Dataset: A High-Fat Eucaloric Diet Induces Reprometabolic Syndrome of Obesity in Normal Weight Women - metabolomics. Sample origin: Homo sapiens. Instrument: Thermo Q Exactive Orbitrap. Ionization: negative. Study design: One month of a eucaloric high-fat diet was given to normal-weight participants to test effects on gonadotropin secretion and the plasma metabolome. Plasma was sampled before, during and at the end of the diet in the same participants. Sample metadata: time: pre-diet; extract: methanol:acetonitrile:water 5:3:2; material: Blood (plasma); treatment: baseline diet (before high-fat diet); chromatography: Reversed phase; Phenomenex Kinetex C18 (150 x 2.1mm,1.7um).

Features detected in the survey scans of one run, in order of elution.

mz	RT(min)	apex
206.944	3.92	2.6e5
163.952	3.92	2.1e5
202.026	3.92	1.2e5
130.964	3.92	9.1e4
149.936	3.92	9.0e4
193.926	3.92	7.3e4
276.874	3.92	7.1e4
192.928	3.92	6.9e4
292.946	3.92	6.2e4
199.062	3.92	4.6e4
300.912	3.92	4.3e4
258.940	3.92	3.9e4
261.073	3.92	3.7e4
260.902	3.92	3.3e4
102.932	3.92	3.2e4
229.084	3.92	3.2e4
162.934	3.93	1.4e5
174.933	3.93	1.2e5
240.945	3.93	5.3e4
240.982	3.93	4.6e4
227.105	3.93	4.2e4
207.088	3.93	4.0e4
233.924	3.93	4.0e4
243.100	3.93	3.8e4
162.930	3.93	3.7e4
199.073	3.93	3.7e4
182.950	3.93	3.6e4
130.956	3.93	3.4e4
90.932	3.93	2.9e4
236.878	3.93	2.9e4
129.003	3.93	2.9e4
72.992	3.93	2.2e5
176.949	3.93	2.0e5
207.942	3.93	2.0e5
116.948	3.93	8.1e4
129.045	3.93	4.1e4
148.918	3.93	3.8e4
218.104	3.93	3.2e4
164.071	3.94	2.8e4
241.085	3.95	3.4e4
218.006	3.95	2.8e4
162.967	3.95	7.2e4
276.949	3.95	3.3e4
164.956	3.95	2.7e4
181.072	3.95	2.7e4
208.940	3.96	1.0e5
132.029	3.96	9.6e4
146.922	3.96	8.7e4
157.005	3.96	4.5e4
203.067	3.96	3.8e4
164.065	3.96	3.1e4
160.938	3.96	3.3e5
290.895	3.96	4.9e4
147.920	3.96	4.6e4
119.961	3.96	3.6e4
146.994	3.96	3.5e4
137.966	3.96	3.0e4
114.987	3.96	2.9e4
119.932	3.96	2.7e4
111.038	3.96	2.7e4
164.934	3.97	4.3e4
238.913	3.97	4.3e4
213.899	3.97	3.7e4
275.881	3.97	1.3e5
242.930	3.97	5.4e4
96.975	3.97	4.7e4
292.892	3.97	4.6e4
213.935	3.97	4.4e4
312.899	3.97	4.3e4
212.901	3.97	3.6e4
243.909	3.98	3.3e5
232.925	3.98	2.1e5
310.903	3.98	7.9e4
199.919	3.98	7.1e4
153.913	3.98	4.3e4
229.930	3.98	2.9e4
191.947	3.99	3.5e4
161.913	4.00	1.6e5
83.032	4.00	4.7e4
127.039	4.00	4.3e4
178.950	4.00	3.4e4
199.883	4.00	3.1e4
131.016	4.00	3.0e4
244.908	4.00	3.0e4
138.889	4.00	2.6e4
90.932	4.00	2.5e4
236.917	4.00	2.4e4
196.885	4.00	2.0e5
103.039	4.00	8.1e4
84.021	4.00	5.2e4
96.044	4.00	4.0e4
190.949	4.00	2.7e4
69.016	4.00	2.3e4
98.955	4.01	7.8e4
210.900	4.01	4.2e4
98.938	4.01	3.0e4
203.990	4.01	2.6e4
316.890	4.02	7.2e4
197.885	4.02	2.4e4
197.903	4.03	1.1e5
188.949	4.03	3.2e4
158.949	4.03	3.0e4
117.066	4.03	5.9e4
272.938	4.03	3.3e4
178.073	4.03	2.4e4
182.950	4.03	2.4e4
125.071	4.04	7.0e4
276.879	4.04	4.5e4
229.084	4.04	3.4e4
113.059	4.04	2.9e4
270.943	4.05	7.3e4
243.100	4.05	3.4e4
218.068	4.05	3.3e4
197.083	4.05	3.2e4
241.084	4.05	2.9e4
170.046	4.05	2.8e4
217.854	4.06	3.4e5
135.894	4.06	2.5e5
200.858	4.06	1.4e5
292.837	4.06	1.2e5
132.899	4.06	1.1e5
274.884	4.06	9.8e4
293.892	4.06	4.7e4
199.850	4.06	4.3e4
154.974	4.06	3.3e4
214.859	4.06	1.6e5
137.891	4.06	7.3e4
139.061	4.06	5.1e4
115.006	4.06	4.5e4
176.057	4.06	4.1e4
150.889	4.06	3.9e4
176.894	4.06	3.2e4
108.038	4.06	2.9e4
188.082	4.06	2.7e4
196.910	4.07	3.0e4
240.089	4.07	2.9e4
176.983	4.07	2.7e4
170.978	4.08	2.2e4
218.853	4.08	1.2e5
316.779	4.08	1.1e5
256.927	4.08	9.8e4
342.799	4.08	6.7e4
317.779	4.08	4.8e4
201.858	4.08	4.2e4
198.901	4.08	3.7e4
116.936	4.08	2.1e4
159.030	4.09	5.6e4
231.089	4.09	2.5e4
334.798	4.11	9.8e4
339.797	4.11	8.8e4
336.796	4.11	6.2e4
131.060	4.11	2.8e4
88.987	4.13	1.9e5
108.044	4.13	5.2e4
137.054	4.13	5.1e4
232.084	4.13	4.1e4
174.946	4.13	3.5e5
78.958	4.13	1.5e5
116.923	4.13	1.5e5
94.028	4.13	1.4e5
285.990	4.13	1.2e5
210.921	4.13	9.7e4
174.066	4.13	9.1e4
196.894	4.13	8.3e4
112.050	4.13	8.2e4
288.899	4.13	7.2e4
196.905	4.13	6.3e4
85.039	4.13	6.2e4
113.071	4.13	5.9e4
147.030	4.13	5.7e4
258.923	4.13	4.2e4
196.977	4.13	4.0e4
246.887	4.13	3.9e4
92.013	4.13	3.9e4
209.068	4.13	3.9e4
77.013	4.13	3.8e4
96.044	4.13	3.7e4
99.055	4.13	3.5e4
215.093	4.13	3.3e4
204.077	4.13	3.1e4
111.038	4.13	3.1e4
130.956	4.13	2.9e4
133.922	4.13	2.8e4
116.079	4.13	2.7e4
135.055	4.14	1.9e5
154.061	4.14	1.7e5
132.019	4.14	5.5e4
149.054	4.14	5.1e4
165.041	4.14	5.0e4
181.072	4.14	4.7e4
142.061	4.14	4.0e4
220.084	4.14	3.6e4
202.903	4.14	3.3e4
195.088	4.14	2.7e4
121.039	4.15	3.9e5
140.045	4.15	2.6e5
175.062	4.15	2.5e5
237.871	4.15	2.1e5
133.040	4.15	2.0e5
139.050	4.15	1.8e5
160.051	4.15	1.8e5
161.046	4.15	1.7e5
166.061	4.15	1.6e5
178.061	4.15	1.5e5
187.062	4.15	1.3e5
151.050	4.15	1.3e5
193.072	4.15	1.1e5
84.019	4.15	7.7e4
117.020	4.15	7.5e4
147.055	4.15	6.4e4
153.066	4.15	5.8e4
124.039	4.15	5.7e4
167.057	4.15	5.6e4
207.088	4.15	5.6e4
159.978	4.15	5.3e4
203.057	4.15	5.3e4
200.057	4.15	4.9e4
204.904	4.15	4.5e4
212.937	4.15	4.5e4
242.911	4.15	4.4e4
163.050	4.15	4.3e4
123.030	4.15	3.9e4
185.046	4.15	3.9e4
182.961	4.15	3.8e4
218.068	4.15	3.7e4
178.950	4.15	3.5e4
164.065	4.15	3.1e4
214.933	4.15	3.1e4
165.066	4.15	3.1e4
168.910	4.15	3.0e4
178.073	4.15	2.9e4
226.073	4.15	2.7e4
114.987	4.15	2.4e4
240.871	4.15	3.0e5
234.872	4.15	2.0e5
340.796	4.15	1.6e5
338.795	4.15	1.3e5
242.873	4.15	1.2e5
337.797	4.15	1.1e5
162.954	4.15	8.4e4
168.077	4.15	6.6e4
98.043	4.15	6.0e4
241.933	4.15	5.0e4
169.908	4.15	4.2e4
108.027	4.15	3.8e4
135.038	4.15	3.6e4
212.917	4.15	3.6e4
145.040	4.15	3.4e4
307.908	4.15	3.3e4
129.003	4.16	3.2e4
240.933	4.18	2.6e5
98.035	4.18	1.8e5
203.023	4.18	1.7e5
224.974	4.18	1.5e5
194.981	4.18	1.4e5
239.871	4.18	1.3e5
188.009	4.18	1.2e5
130.982	4.18	1.1e5
169.061	4.18	1.0e5
209.961	4.18	9.9e4
237.992	4.18	7.4e4
176.046	4.18	7.0e4
219.088	4.18	6.2e4
117.003	4.18	6.0e4
158.035	4.18	5.9e4
182.056	4.18	5.5e4
177.041	4.18	4.3e4
123.038	4.18	4.2e4
208.072	4.18	4.2e4
198.918	4.18	3.8e4
196.072	4.18	3.5e4
170.978	4.18	3.4e4
206.068	4.18	3.2e4
201.904	4.18	3.1e4
221.068	4.18	3.1e4
121.003	4.18	2.9e4
244.084	4.18	2.9e4
76.003	4.18	2.9e4
183.077	4.18	2.9e4
230.068	4.18	2.9e4
153.041	4.18	2.8e4
174.863	4.18	2.3e4
247.886	4.18	2.3e4
276.896	4.18	2.2e4
254.949	4.18	1.7e5
144.998	4.18	1.6e5
210.958	4.18	1.4e5
223.977	4.18	1.3e5
159.014	4.18	1.1e5
238.990	4.18	7.7e4
217.073	4.18	4.4e4
272.959	4.18	4.2e4
156.908	4.18	4.1e4
258.943	4.18	3.8e4
230.948	4.18	3.4e4
180.965	4.19	1.7e5
189.007	4.19	1.6e5
152.970	4.19	9.4e4
255.949	4.19	3.5e4
262.881	4.19	2.7e4
234.885	4.19	2.5e4
125.928	4.19	2.2e4
136.039	4.19	2.1e4
203.029	4.19	2.4e4
300.900	4.20	3.1e4
256.946	4.21	3.7e4
167.045	4.21	4.2e4
164.895	4.22	3.4e5
131.045	4.22	3.1e4
150.889	4.22	2.8e4
215.914	4.22	2.0e4
117.932	4.22	2.0e4
161.893	4.23	3.4e5
158.892	4.23	3.1e5
134.959	4.23	1.2e5
236.870	4.23	1.1e5
238.954	4.23	7.1e4
149.035	4.23	6.5e4
181.966	4.23	3.0e4
207.052	4.23	2.0e4
119.024	4.23	2.0e5
92.013	4.23	3.3e4
189.975	4.23	3.0e4
116.893	4.23	2.6e4
195.052	4.23	2.5e4
142.943	4.23	2.5e4
197.067	4.23	2.2e4
140.939	4.23	2.1e4
100.998	4.24	1.0e5
94.003	4.24	5.2e4
134.046	4.24	2.1e4
181.061	4.24	1.8e4
238.870	4.26	2.2e5
194.057	4.26	4.6e4
256.866	4.26	2.3e4
145.032	4.26	1.7e4
160.976	4.28	2.0e5
146.960	4.28	1.6e5
118.965	4.28	6.7e4
178.932	4.28	3.6e4
90.970	4.28	3.6e4
256.911	4.28	3.3e4
172.885	4.28	3.2e4
253.988	4.28	2.0e4
135.019	4.28	1.1e5
116.924	4.28	8.2e4
162.030	4.28	4.4e4
150.937	4.28	4.0e4
168.948	4.28	3.5e4
252.970	4.28	2.7e4
100.925	4.28	2.2e4
158.071	4.28	1.7e4
214.933	4.28	1.6e4
132.981	4.29	5.5e4
200.880	4.29	3.1e4
192.041	4.29	1.7e4
260.902	4.29	2.7e4
270.926	4.29	2.0e4
155.056	4.29	1.7e4
110.071	4.29	1.6e4
184.072	4.30	3.4e4
241.870	4.32	1.7e4
111.007	4.33	1.5e4
253.988	4.33	1.6e4
224.938	4.34	7.8e4
172.997	4.34	2.1e4
192.964	4.34	1.8e4
198.901	4.36	1.6e4
116.924	4.37	8.9e4
196.943	4.37	4.2e4
139.943	4.37	2.6e4
247.886	4.37	2.0e4
183.934	4.37	1.6e4
316.779	4.38	3.0e4
117.932	4.38	2.4e4
262.819	4.38	2.4e4
185.056	4.38	2.0e4
183.052	4.38	1.9e4
116.914	4.38	1.8e4
259.819	4.38	1.7e4
122.043	4.38	1.6e4
201.859	4.38	1.6e4
140.939	4.38	1.4e4
260.818	4.40	1.5e4
133.922	4.40	2.7e4
142.943	4.40	1.7e4
137.071	4.40	1.7e4
134.046	4.42	1.7e4
254.865	4.42	1.7e4
115.943	4.42	1.3e4
273.883	4.42	1.2e4
185.154	4.42	1.2e4
258.923	4.43	1.5e4
196.910	4.45	1.1e4
137.966	4.45	1.0e4
116.924	4.47	5.0e4
183.040	4.47	1.4e4
198.052	4.47	1.4e4
112.022	4.47	1.3e4
215.914	4.47	1.3e4
